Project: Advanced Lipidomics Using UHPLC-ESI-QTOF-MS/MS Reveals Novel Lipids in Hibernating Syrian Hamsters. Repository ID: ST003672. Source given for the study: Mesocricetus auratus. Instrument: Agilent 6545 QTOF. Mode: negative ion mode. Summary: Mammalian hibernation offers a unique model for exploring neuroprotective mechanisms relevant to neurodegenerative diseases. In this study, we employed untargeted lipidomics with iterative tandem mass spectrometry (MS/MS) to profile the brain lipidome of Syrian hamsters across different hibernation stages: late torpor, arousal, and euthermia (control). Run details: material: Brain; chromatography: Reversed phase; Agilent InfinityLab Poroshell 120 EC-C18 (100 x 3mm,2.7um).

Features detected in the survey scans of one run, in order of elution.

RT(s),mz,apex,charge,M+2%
45,137.0243,2.1e3,-,-
45,103.0395,1.9e3,-,-
45,68.9959,1.5e3,-,-
45,184.0611,1.2e3,-,-
45,154.0117,1.1e3,-,-
45,101.0024,9.8e2,-,-
46,181.0712,2.7e3,-,-
46,222.1344,2.5e3,-,-
46,131.0709,2.5e3,-,-
46,325.1268,1.5e3,-,-
46,243.0611,1.5e3,-,-
46,164.0389,1.2e3,-,-
46,298.1145,8.7e2,-,-
46,371.1335,7.4e2,-,-
47,187.0969,3.6e3,-,-
47,143.1074,3.1e3,-,-
47,157.0868,3.0e3,-,-
47,239.0912,2.0e3,-,-
47,109.0292,1.6e3,-,-
47,74.0247,1.1e3,-,-
47,181.0510,9.6e2,-,-
47,347.1343,8.5e2,-,-
47,44.9987,8.4e2,-,-
47,351.1448,8.2e2,-,-
47,219.0664,5.4e2,-,-
48,200.1293,3.6e3,-,-
48,165.0556,3.1e3,-,-
48,137.0605,2.5e3,-,-
48,167.0712,2.5e3,-,-
48,277.1080,2.3e3,-,-
48,213.1127,2.2e3,-,-
48,295.1182,1.9e3,-,-
48,175.0975,1.8e3,-,-
48,95.0497,1.8e3,-,-
48,141.0554,1.8e3,-,-
48,123.0448,1.7e3,-,-
48,221.0817,1.7e3,-,-
48,108.0209,1.7e3,-,-
48,205.0517,1.6e3,-,-
48,123.0810,1.6e3,-,-
48,149.0606,1.6e3,-,-
48,253.1070,1.5e3,-,-
48,121.0656,1.4e3,-,-
48,107.0499,1.4e3,-,-
48,301.1288,1.4e3,-,-
48,245.1395,1.3e3,-,-
48,193.0867,1.2e3,-,-
48,265.1059,1.2e3,-,-
48,135.0813,1.1e3,-,-
48,367.1409,1.0e3,-,-
48,237.0770,1.0e3,-,-
48,251.0917,9.7e2,-,-
48,99.0229,9.6e2,-,-
48,191.0709,8.5e2,-,-
48,429.2130,8.5e2,-,-
48,215.1066,8.4e2,-,-
48,247.0971,7.7e2,-,-
48,177.0553,7.0e2,-,-
48,321.1338,6.9e2,-,-
48,417.2129,6.9e2,-,-
48,133.0663,5.4e2,-,-
48,467.2280,5.2e2,-,-
48,374.2194,4.9e2,-,-
49,127.1128,3.6e3,-,-
49,151.1127,3.4e3,-,-
49,235.0975,3.1e3,-,-
49,201.1137,2.8e3,-,-
49,223.0971,2.7e3,-,-
49,214.1447,2.7e3,-,-
49,177.0916,2.6e3,-,-
49,249.1123,2.6e3,-,-
49,233.1174,1.8e3,-,-
49,84.0121,1.8e3,-,-
49,385.2224,1.6e3,-,-
49,113.0973,1.6e3,-,-
49,399.2019,1.6e3,-,-
49,181.0867,1.6e3,-,-
49,267.1235,1.5e3,-,-
49,205.0864,1.4e3,-,-
49,253.0825,1.4e3,-,-
49,65.0017,1.4e3,-,-
49,403.1756,1.4e3,-,-
49,211.0971,1.4e3,-,-
49,251.1281,1.3e3,-,-
49,151.0757,1.3e3,-,-
49,209.0814,1.3e3,-,-
49,163.0757,1.2e3,-,-
49,562.2431,1.2e3,-,-
49,425.2160,1.1e3,-,-
49,339.1442,1.1e3,-,-
49,255.1239,1.0e3,-,-
49,379.1758,1.0e3,-,-
49,578.2386,9.2e2,-,-
49,451.3281,8.9e2,-,-
49,165.0915,8.5e2,-,-
49,231.1022,8.3e2,-,-
49,411.2027,7.8e2,-,-
49,395.1692,7.2e2,-,-
49,323.1488,6.5e2,-,-
49,449.2137,6.5e2,-,-
49,167.9706,5.7e2,-,-
49,207.0660,5.4e2,-,-
50,228.1600,3.7e3,-,-
50,83.0136,3.5e3,-,-
50,393.2275,2.7e3,-,-
50,121.0292,2.6e3,-,-
50,343.2121,2.6e3,1,-
50,239.0683,2.6e3,-,-
50,307.1422,2.1e3,-,-
50,179.1073,2.1e3,-,-
50,139.1125,2.0e3,-,-
50,409.2226,2.0e3,-,-
50,345.1702,1.9e3,-,-
50,411.2380,1.9e3,-,-
50,221.1179,1.8e3,-,-
50,297.1341,1.7e3,-,-
50,279.1233,1.7e3,-,-
50,215.1288,1.7e3,-,-
50,299.1495,1.5e3,-,-
50,407.2062,1.5e3,-,-
50,283.1544,1.4e3,-,-
50,427.2314,1.4e3,-,-
50,564.2570,1.0e3,-,-
50,261.1118,9.4e2,-,-
50,177.1281,9.3e2,-,-
50,137.0970,9.1e2,-,-
50,165.1278,8.7e2,-,-
50,242.1402,8.6e2,-,-
50,546.2472,8.6e2,-,-
50,383.1663,8.3e2,-,-
50,357.1548,8.2e2,-,-
50,413.2539,7.7e2,-,-
50,580.2521,7.6e2,-,-
50,373.1986,7.3e2,-,-
50,309.1712,7.1e2,-,-
50,455.2283,6.6e2,-,-
50,590.2747,6.6e2,-,-
50,301.1653,6.2e2,-,-
50,457.2052,4.9e2,-,-
51,227.1286,3.7e3,-,-
51,369.2278,3.1e3,1,-
51,153.1277,2.8e3,-,-
51,155.1076,2.5e3,-,-
51,281.1390,2.4e3,-,-
51,391.2120,2.1e3,-,-
51,341.1969,1.7e3,-,-
51,263.1284,1.6e3,-,-
51,267.1594,1.5e3,-,-
51,265.1446,1.5e3,-,-
51,389.1962,1.5e3,-,-
51,239.1283,1.4e3,-,-
51,261.1335,1.4e3,-,-
51,235.1337,1.3e3,-,-
51,321.1702,1.0e3,-,-
51,548.2633,8.9e2,-,-
51,359.1706,8.7e2,-,-
51,317.1607,8.7e2,-,-
51,205.1218,8.4e2,-,-
51,168.0425,8.1e2,-,-
51,592.2879,7.3e2,-,-
52,129.0918,3.7e3,-,-
52,256.1550,2.5e3,-,-
52,283.1910,2.1e3,-,-
52,323.1856,2.1e3,-,-
52,341.1598,2.0e3,-,-
52,343.1756,1.8e3,-,-
52,191.1075,1.7e3,-,-
52,92.0260,1.7e3,-,-
52,379.2117,1.5e3,-,-
52,269.1388,1.4e3,-,-
52,241.1445,1.3e3,-,-
52,141.1283,1.3e3,-,-
52,219.1020,1.3e3,-,-
52,361.2219,1.0e3,-,-
52,255.1593,9.6e2,-,-
52,207.1389,9.1e2,-,-
52,158.9750,8.1e2,-,-
52,339.1956,7.5e2,-,-
52,431.2652,7.1e2,-,-
52,209.1540,6.7e2,-,-
52,385.1797,6.6e2,-,-
52,427.1968,6.3e2,-,-
52,487.3004,5.9e2,-,-
52,393.1913,5.0e2,-,-
53,242.1758,3.3e3,-,-
53,181.1228,3.1e3,-,-
53,303.1446,3.1e3,-,-
53,209.1175,3.0e3,-,-
53,285.1336,2.0e3,-,-
53,253.1439,1.6e3,-,-
53,526.2776,1.5e3,1,-
53,223.1335,1.4e3,-,-
53,247.1326,1.3e3,-,-
53,163.1121,1.3e3,-,-
53,395.2067,9.2e2,-,-
53,193.1229,8.0e2,-,-
53,269.1760,7.6e2,-,-
53,257.1753,7.1e2,-,-
53,271.1539,6.3e2,-,-
53,367.1734,6.0e2,-,-
